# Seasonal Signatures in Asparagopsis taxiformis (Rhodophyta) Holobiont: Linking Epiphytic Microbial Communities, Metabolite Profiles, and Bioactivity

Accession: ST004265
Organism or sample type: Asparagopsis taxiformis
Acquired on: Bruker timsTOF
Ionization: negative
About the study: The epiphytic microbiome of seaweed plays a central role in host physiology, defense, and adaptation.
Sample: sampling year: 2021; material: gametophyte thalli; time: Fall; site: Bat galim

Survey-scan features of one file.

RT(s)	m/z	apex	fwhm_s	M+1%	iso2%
867	586.2475	1.1e3	10	-	-
868	519.3911	3.1e3	26	46	-
868	677.5493	3.0e3	29	-	-
869	312.2911	2.3e3	40	-	-
869	571.2288	1.8e3	14	-	-
869	469.2392	1.8e3	45	-	-
869	679.5477	1.6e3	23	-	-
869	299.0442	1.3e3	18	-	-
870	718.3145	4.5e3	38	33	-
870	213.1858	2.4e3	6	-	-
870	325.3116	2.4e3	16	-	-
870	375.2937	2.2e3	29	-	-
870	156.9550	1.8e3	40	-	-
870	534.3536	1.5e3	16	-	-
871	585.2449	3.3e3	21	-	-
871	618.4834	1.3e3	12	-	-
871	512.3618	1.2e3	10	-	-
872	475.3859	1.6e3	19	-	-
873	218.8312	1.2e3	8	-	-
874	511.3593	3.3e3	29	-	-
875	690.2829	2.2e3	27	-	-
875	465.2239	1.5e3	27	-	-
876	493.3899	1.4e3	23	-	-
877	678.5522	1.5e3	23	-	-
878	239.2018	3.8e3	5	-	-
885	119.9470	1.2e3	5	-	-
888	116.9726	1.5e3	39	-	-
890	248.8957	1.7e3	10	-	-
